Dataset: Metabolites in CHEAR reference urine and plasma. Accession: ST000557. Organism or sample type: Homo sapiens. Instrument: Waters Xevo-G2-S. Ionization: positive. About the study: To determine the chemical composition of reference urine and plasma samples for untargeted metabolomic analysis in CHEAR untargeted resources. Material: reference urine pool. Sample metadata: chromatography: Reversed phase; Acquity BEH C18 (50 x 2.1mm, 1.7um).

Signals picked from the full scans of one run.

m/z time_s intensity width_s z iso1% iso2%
138.992 5 3.2e2 5 - - -
205.028 8 2.6e2 8 - - -
286.880 8 2.1e2 8 - - -
238.932 8 1.8e2 8 - - -
181.990 8 1.5e2 7 - - -
279.094 10 3.5e2 5 - - -
171.136 10 8.8e1 8 - - -
98.986 11 2.1e2 6 - - -
556.247 14 3.1e2 9 - - -
296.039 17 3.0e2 16 - - -
146.117 19 2.1e2 3 - - -
1112.557 21 2.7e2 6 - - -
1111.523 21 2.1e2 21 - - -
229.142 22 4.1e2 10 - - -
279.106 22 3.9e2 8 - - -
253.075 22 2.8e2 9 - - -
170.100 22 2.6e2 9 - - -
232.156 23 3.7e2 13 - - -
141.064 23 2.8e2 8 - - -
312.000 24 2.1e2 6 - - -
167.009 24 1.7e2 8 - - -
291.023 24 1.7e2 11 - - -
223.961 25 4.5e2 8 - - -
557.291 25 4.1e2 6 - - -
578.275 25 3.2e2 10 - - -
237.045 25 2.9e2 15 - - -
290.894 25 2.3e2 9 - - -
140.012 26 3.5e2 6 - - -
236.961 26 1.6e2 8 - - -
141.954 26 1.2e2 7 - - -
238.933 27 5.0e2 8 - - -
557.269 27 4.9e2 6 - - -
578.252 27 2.3e2 20 - - -
141.985 27 9.8e1 7 - - -
169.044 28 2.8e2 7 - - -
137.045 28 1.6e2 11 - - -
341.952 28 1.5e2 7 - - -
200.984 28 1.2e2 6 - - -
252.977 28 1.1e2 7 - - -
292.026 29 2.0e2 18 - - -
327.982 29 1.7e2 7 - - -
558.297 30 1.2e2 13 - - -
309.905 30 1.1e2 11 - - -
585.048 30 1.0e2 11 - - -
290.040 31 4.4e2 20 - - -
261.990 31 4.3e2 9 - - -
166.069 31 2.8e2 9 - - -
441.899 31 2.1e2 11 - - -
437.984 31 1.9e2 9 - - -
237.002 31 1.5e2 10 - - -
275.050 32 2.3e2 11 - - -
139.983 32 2.0e2 4 - - -
222.110 32 1.8e2 16 - - -
157.998 32 1.6e2 13 - - -
230.985 32 1.4e2 7 - - -
271.961 32 1.1e2 7 - - -
130.050 33 3.2e2 11 - - -
501.929 33 1.7e2 7 - - -
201.960 33 1.6e2 9 - - -
135.994 33 1.6e2 8 - - -
261.980 34 4.0e2 5 - - -
282.116 34 3.3e2 9 - - -
296.023 34 1.8e2 11 - - -
139.995 35 3.2e2 12 - - -
238.915 35 2.3e2 6 - - -
234.952 35 2.1e2 8 - - -
291.017 35 2.0e2 6 - - -
339.861 35 1.9e2 10 - - -
237.040 37 3.0e2 11 - - -
291.953 37 2.2e2 8 - - -
184.984 38 3.3e2 7 - - -
201.987 38 2.0e2 7 - - -
96.962 38 1.5e2 12 - - -
102.036 39 3.5e2 10 - - -
139.981 39 3.1e2 10 - - -
177.968 39 2.5e2 8 - - -
312.009 39 2.2e2 19 - - -
182.080 39 2.1e2 7 - - -
253.084 39 1.0e2 6 - - -
224.119 40 3.0e2 14 - - -
296.036 41 2.9e2 9 - - -
241.154 41 2.8e2 10 - - -
130.969 41 2.8e2 23 - - -
223.969 41 2.4e2 18 - - -
223.956 41 1.9e2 11 - - -
144.987 41 1.8e2 16 - - -
322.882 41 1.8e2 11 - - -
234.945 41 1.6e2 5 - - -
322.086 42 4.2e2 5 - - -
578.263 42 1.4e2 9 - - -
219.991 43 3.5e2 10 - - -
262.050 43 2.9e2 9 - - -
141.983 43 2.3e2 11 - - -
291.034 43 1.4e2 7 - - -
216.032 43 1.3e2 7 - - -
136.074 43 1.1e2 9 - - -
139.990 45 4.9e2 5 - - -
104.106 45 3.0e2 32 - - -
292.018 45 2.2e2 12 - - -
339.866 45 1.8e2 7 - - -
